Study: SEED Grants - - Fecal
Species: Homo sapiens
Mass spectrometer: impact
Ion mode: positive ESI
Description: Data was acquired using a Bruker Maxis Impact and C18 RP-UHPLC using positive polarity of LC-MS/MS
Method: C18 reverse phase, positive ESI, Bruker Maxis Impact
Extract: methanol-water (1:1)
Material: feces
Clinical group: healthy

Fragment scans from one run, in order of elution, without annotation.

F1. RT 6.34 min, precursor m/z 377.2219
175.0112 100
377.2249 57
267.1506 34
375.2058 24
193.0216 22
245.0648 15
249.1395 14
375.2370 12
149.0545 12
375.1742 11
263.0739 8
227.0566 8
151.0721 8
209.1101 7

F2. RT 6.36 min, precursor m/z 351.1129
351.1129 100
349.1913 12
349.2281 9
151.1086 7
311.1825 6
329.1928 5
147.1127 5
277.1273 5
95.0835 4
95.0463 3
343.1787 3
349.1233 3
81.0676 3
165.1261 3

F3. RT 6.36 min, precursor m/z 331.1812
149.0565 100
163.0713 42
119.0461 37
105.0310 31
331.1819 29
150.0602 9
164.0741 7
329.1975 5

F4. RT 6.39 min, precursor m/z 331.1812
149.0566 100
331.1805 77
105.0313 37
163.0702 9
150.0586 8
193.1191 8
119.0447 6
329.1594 6
329.1927 6
121.0977 5
311.1827 5
165.0859 5
109.0984 4
95.0834 4

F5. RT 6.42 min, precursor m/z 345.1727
345.1729 100
289.1122 57
105.0309 46
163.0714 45
233.0509 11
255.2243 10
245.0652 6
97.0632 6
109.0984 5
209.0669 5
125.0929 5
215.0392 5
145.0996 5
107.0826 5

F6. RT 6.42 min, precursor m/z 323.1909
136.9964 100
155.0066 13
109.0014 11

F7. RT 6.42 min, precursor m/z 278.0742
105.0319 100
215.0173 72
197.0074 68
163.0245 42
178.9960 36
149.0563 32
145.0137 27
181.0348 21
107.0843 16
234.9464 15
160.9893 14
118.9969 12
95.0840 10
216.0214 10

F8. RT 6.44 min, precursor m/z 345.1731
345.1727 100
163.0718 57
105.0308 53
289.1132 39
233.0518 20
215.0380 12
343.2145 7
164.0740 6
109.1005 6
81.0690 6
290.1124 5
91.0535 5
343.1687 5
133.0980 5

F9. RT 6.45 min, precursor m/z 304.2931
212.2329 100
304.2935 98
91.0518 92
105.0306 16
288.1879 14
211.2032 12
163.0719 11
107.0841 9
213.2354 9
95.0838 8
109.0992 7
260.1966 6
119.0781 6
263.0729 6

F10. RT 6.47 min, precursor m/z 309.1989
165.0874 100
179.1022 19
166.0906 12
193.1166 9
105.0305 7
263.1951 7
163.0726 6
245.1821 6
307.2168 6
107.0835 5
309.1970 5
109.0256 5
95.0828 5
79.0527 5

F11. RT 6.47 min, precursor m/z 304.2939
91.0520 100
212.2327 99
304.2932 86
213.2350 12
95.0813 12
288.1875 10
245.0639 9
260.1944 7
105.0293 7
211.2037 6
227.0569 5
121.0959 4
81.0674 4

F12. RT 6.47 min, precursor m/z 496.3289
184.0690 100
104.1044 23
496.3293 20
185.0726 8
493.3036 7
124.9963 5
313.2667 5
493.2672 5
494.3073 4

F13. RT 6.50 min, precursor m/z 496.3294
184.0691 100
104.1040 22
496.3293 18
493.3020 6
313.2682 6
124.9965 5
86.0946 5
478.3194 5
185.0731 4

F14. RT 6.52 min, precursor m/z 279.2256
95.0831 100
81.0680 90
215.0181 54
67.0535 46
197.0083 36
93.0667 35
109.0983 32
107.0818 27
131.0824 25
121.0983 24
178.9981 22
135.1145 22
105.0354 16
149.1293 15

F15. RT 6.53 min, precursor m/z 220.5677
215.0182 100
197.0069 73
105.0316 66
178.9972 33
160.9871 19
95.0465 18
106.0352 9
216.0198 9
203.0525 8
77.0362 8
199.0612 7
217.0680 6
146.9942 6
116.9973 5

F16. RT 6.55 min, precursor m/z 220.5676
215.0179 100
197.0079 86
105.0310 74
178.9974 33
160.9875 21
95.0466 21
77.0375 13
216.0222 12
116.9992 7
198.0099 7
217.0705 6
150.9809 5
106.0314 5
199.0375 5

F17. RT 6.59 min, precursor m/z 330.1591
149.0563 100
105.0303 99
215.0175 39
197.0066 29
178.9969 14
163.0746 12
150.0592 10
106.0331 9
95.0839 9
180.0017 6
119.0798 6
227.0531 5
328.1815 5
255.0791 5

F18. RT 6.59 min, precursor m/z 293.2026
215.0177 100
197.0067 58
178.9979 32
160.9862 18
105.0307 14
151.1087 11
245.1848 10
81.0685 9
119.0818 9
293.2026 9
149.0944 8
245.0611 7
95.0479 6
247.0795 6

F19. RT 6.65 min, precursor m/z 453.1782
453.1769 100
155.0661 42
163.1286 15
451.2898 15
451.2535 14
450.2462 10
157.0829 10
317.1904 8
145.1178 8
89.0573 8
217.1005 7
173.0777 5
190.9495 4
369.1566 4

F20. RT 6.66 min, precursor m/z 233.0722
215.0171 100
197.0070 70
105.0309 58
178.9968 41
160.9874 19
216.0204 10
95.0462 7
106.0344 6
198.0099 6
77.0371 6

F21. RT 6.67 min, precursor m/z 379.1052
337.1972 100
105.0309 78
163.0700 71
355.2090 27
338.1996 19
377.2214 17
263.0710 15
377.2577 14
319.1862 12
106.0353 12
353.1905 11
245.0628 10
229.0706 9
99.0766 8

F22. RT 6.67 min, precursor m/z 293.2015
215.0172 100
197.0079 56
105.0307 41
178.9960 32
151.1080 22
179.1377 19
149.0550 16
93.0673 15
135.1129 12
160.9874 12
121.0993 12
163.0229 12
95.0828 12
107.0829 11

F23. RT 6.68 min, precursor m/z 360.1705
163.0708 100
105.0303 98
215.0167 11
164.0741 9
106.0338 8
197.0064 7
178.9965 4

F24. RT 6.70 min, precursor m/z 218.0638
215.0172 100
105.0310 89
197.0062 74
178.9961 42
95.0464 24
77.0365 16
160.9846 16
150.9806 10
116.9978 8
198.0135 6
216.0187 5
106.0332 4

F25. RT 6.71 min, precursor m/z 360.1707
105.0302 100
163.0706 98
215.0166 12
197.0066 9
164.0741 8
106.0335 7
178.9968 5

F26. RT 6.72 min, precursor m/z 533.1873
163.0706 100
105.0302 90
503.1241 87
362.1183 84
399.1006 45
301.1016 31
521.1337 28
504.1278 28
215.0168 13
164.0743 13
400.1040 12
381.0902 12
363.1216 12
522.1379 10

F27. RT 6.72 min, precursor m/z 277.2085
215.0171 100
197.0064 68
178.9960 36
273.1311 16
105.0655 15
81.0663 14
160.9854 13
79.0518 11
93.0664 11
105.0305 10
95.0822 9
216.0204 9
133.0976 8
95.0462 8

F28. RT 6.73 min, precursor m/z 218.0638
215.0166 100
197.0068 72
105.0310 64
178.9972 40
95.0460 23
160.9866 13
116.9964 7
150.9807 7
77.0378 6
106.0329 6
216.0190 4
168.9920 4

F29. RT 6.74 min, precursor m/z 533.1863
163.0706 100
503.1242 92
105.0302 89
362.1181 78
399.1004 53
301.1012 31
504.1275 29
521.1337 29
381.0910 14
215.0164 13
164.0741 12
400.1032 12
363.1214 11
522.1373 10

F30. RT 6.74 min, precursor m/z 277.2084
215.0170 100
197.0064 77
178.9969 37
160.9871 20
147.1131 18
93.0670 14
107.0819 14
105.0653 13
119.0833 13
95.0454 12
151.1081 11
277.2085 11
105.0303 11
91.0515 10
